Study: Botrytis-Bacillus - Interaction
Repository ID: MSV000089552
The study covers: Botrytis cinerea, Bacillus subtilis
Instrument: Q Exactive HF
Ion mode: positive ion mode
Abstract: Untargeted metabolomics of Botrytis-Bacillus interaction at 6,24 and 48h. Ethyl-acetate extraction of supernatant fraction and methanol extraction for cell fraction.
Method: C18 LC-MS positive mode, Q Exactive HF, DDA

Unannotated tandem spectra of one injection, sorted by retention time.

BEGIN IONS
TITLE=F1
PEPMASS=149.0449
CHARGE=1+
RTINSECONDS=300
65.0391 11
70.0880 9
73.0475 51
75.0267 28
91.0579 100
93.0370 48
106.1442 12
121.0285 36
149.0452 56
END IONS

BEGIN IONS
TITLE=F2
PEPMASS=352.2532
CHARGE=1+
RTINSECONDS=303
74.9831 5
109.9723 6
221.7449 19
280.2665 8
280.2996 100
316.2762 66
352.2514 31
END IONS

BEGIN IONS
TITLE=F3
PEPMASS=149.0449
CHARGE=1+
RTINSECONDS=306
73.0474 40
75.0269 46
91.0578 100
93.0370 45
111.0441 16
116.9659 13
121.0285 76
121.0387 22
149.0449 70
END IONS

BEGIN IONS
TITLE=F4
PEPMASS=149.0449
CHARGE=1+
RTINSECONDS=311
65.0389 16
73.0473 54
75.0267 36
86.8952 12
91.0580 100
93.0374 61
115.9703 15
121.0288 40
149.0449 81
END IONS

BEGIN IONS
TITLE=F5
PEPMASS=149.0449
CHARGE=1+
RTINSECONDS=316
73.0474 43
75.0269 19
91.0580 100
93.0369 36
121.0284 31
149.0449 45
END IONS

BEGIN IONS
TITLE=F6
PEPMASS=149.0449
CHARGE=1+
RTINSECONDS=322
65.0391 14
73.0474 42
75.0266 23
91.0580 100
93.0370 45
105.0336 31
121.0285 36
126.9368 13
149.0449 53
END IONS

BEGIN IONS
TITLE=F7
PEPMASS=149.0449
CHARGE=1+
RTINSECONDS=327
51.0398 15
65.0391 19
71.9923 15
73.0473 66
75.0269 36
91.0581 100
93.0372 74
121.0287 64
149.0448 70
END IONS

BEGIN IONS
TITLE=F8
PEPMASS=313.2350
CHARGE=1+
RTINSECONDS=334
192.0107 6
218.8424 19
218.8694 21
313.2356 100
END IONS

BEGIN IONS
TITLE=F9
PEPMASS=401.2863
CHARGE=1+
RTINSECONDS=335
74.0971 29
83.0394 6
107.8716 5
224.2098 11
401.2878 100
END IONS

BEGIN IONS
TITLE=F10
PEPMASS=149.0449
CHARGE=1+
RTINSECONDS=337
65.0392 20
67.0856 12
73.0474 39
75.0269 27
82.9805 11
91.0580 100
93.0373 56
109.0897 12
121.0284 32
149.0446 55
END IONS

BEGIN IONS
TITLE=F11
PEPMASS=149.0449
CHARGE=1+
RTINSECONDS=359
65.0393 42
73.0476 49
91.0580 100
93.0372 41
121.0287 68
149.0453 60
END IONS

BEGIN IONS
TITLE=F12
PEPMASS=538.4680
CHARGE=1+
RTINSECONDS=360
57.0704 10
74.0970 100
83.0860 4
218.9627 20
END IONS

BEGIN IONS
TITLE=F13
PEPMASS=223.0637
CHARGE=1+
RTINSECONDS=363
52.2822 11
52.4494 12
62.5417 12
91.0579 29
140.2161 14
149.3881 12
219.2841 100
223.0636 32
END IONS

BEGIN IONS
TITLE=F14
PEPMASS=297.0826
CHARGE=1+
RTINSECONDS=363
91.0578 43
224.2417 61
266.9980 49
283.0301 100
END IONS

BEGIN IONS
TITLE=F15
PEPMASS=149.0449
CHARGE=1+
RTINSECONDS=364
65.0391 25
73.0474 44
75.0266 27
91.0579 100
93.0370 49
121.0285 56
121.0392 20
135.9409 20
149.0451 51
END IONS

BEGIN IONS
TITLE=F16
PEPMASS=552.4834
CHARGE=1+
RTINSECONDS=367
57.0706 15
69.0709 7
74.0971 100
224.2410 10
381.0290 5
END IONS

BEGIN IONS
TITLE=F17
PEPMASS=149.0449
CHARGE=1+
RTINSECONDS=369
73.0471 52
75.0271 32
91.0576 100
93.0367 47
121.0283 80
149.0447 81
END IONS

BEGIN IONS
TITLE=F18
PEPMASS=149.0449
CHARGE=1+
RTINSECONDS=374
91.0579 100
96.0666 34
114.0722 36
119.1507 36
121.0285 46
149.0439 52
END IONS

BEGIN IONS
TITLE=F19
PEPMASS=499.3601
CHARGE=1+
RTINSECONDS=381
107.8896 3
231.2760 3
287.1460 4
303.3266 6
399.2726 5
499.3606 100
END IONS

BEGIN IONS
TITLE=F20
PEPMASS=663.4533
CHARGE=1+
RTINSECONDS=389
55.0283 3
55.0311 2
57.0706 26
105.0859 1
147.1170 3
251.0478 5
303.3258 3
327.0779 45
383.0842 2
383.1408 58
383.1928 1
439.2031 69
482.5629 1
495.2658 100
495.3288 2
551.3286 38
569.3711 1
607.3900 10
616.6695 1
END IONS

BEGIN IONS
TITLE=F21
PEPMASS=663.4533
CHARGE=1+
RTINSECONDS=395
57.0706 22
63.0472 5
118.9515 5
163.0273 5
217.9061 56
267.0402 5
303.3353 8
327.0773 34
383.1409 47
439.2036 57
495.2665 100
551.3297 32
607.3890 7
638.2421 5
END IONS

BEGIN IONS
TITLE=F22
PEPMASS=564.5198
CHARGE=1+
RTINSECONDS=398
57.0707 10
74.0971 100
202.8918 4
206.9656 4
217.7772 21
217.8083 5
224.2579 5
228.1114 3
303.3279 6
373.3165 3
531.6917 4
END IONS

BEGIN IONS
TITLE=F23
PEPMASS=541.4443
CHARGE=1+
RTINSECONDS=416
55.0467 5
62.9980 5
97.9184 5
107.8483 5
217.8118 5
217.8478 21
217.8910 16
224.2115 7
224.2328 9
303.3297 6
307.3143 6
541.4449 100
END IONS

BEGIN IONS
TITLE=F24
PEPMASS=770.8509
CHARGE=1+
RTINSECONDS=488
90.9772 67
158.9641 59
226.9262 6
226.9514 100
294.9386 4
303.3282 6
325.7003 3
362.9251 7
599.1322 3
END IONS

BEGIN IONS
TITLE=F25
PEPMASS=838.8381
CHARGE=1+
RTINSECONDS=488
90.9773 48
136.8992 3
158.9641 53
182.1254 2
203.0213 3
226.9516 100
294.9384 5
303.3082 6
303.3453 5
350.8214 2
362.9264 14
430.9137 6
507.0919 3
END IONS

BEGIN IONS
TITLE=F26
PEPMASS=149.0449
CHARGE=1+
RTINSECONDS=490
73.0472 56
91.0576 100
93.0369 49
149.0443 51
END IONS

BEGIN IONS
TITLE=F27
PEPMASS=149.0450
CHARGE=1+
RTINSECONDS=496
58.0358 15
73.0473 57
75.0269 42
91.0579 100
93.0370 60
113.1160 20
121.0283 52
121.0383 17
149.0449 65
END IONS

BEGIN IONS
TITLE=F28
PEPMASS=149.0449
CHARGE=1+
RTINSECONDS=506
71.9298 11
73.0475 42
75.0269 26
91.0578 100
93.0370 38
113.9639 22
115.9709 20
121.0285 30
121.0384 11
131.9745 17
149.0450 33
END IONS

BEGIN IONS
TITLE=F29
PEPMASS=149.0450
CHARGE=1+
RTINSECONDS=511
72.9376 13
73.0474 43
75.0266 23
91.0579 100
93.0369 48
107.9064 27
113.9643 15
115.9701 33
121.0287 34
131.9744 23
138.9858 19
143.9276 21
149.0445 61
END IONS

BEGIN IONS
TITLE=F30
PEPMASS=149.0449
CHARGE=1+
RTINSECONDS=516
65.0394 13
72.9378 19
73.0474 45
75.0268 24
79.9494 13
91.0579 100
93.0370 46
107.9060 20
113.9638 23
114.0740 13
115.9702 41
121.0291 36
125.9176 14
138.9863 21
143.9273 43
149.0448 72
END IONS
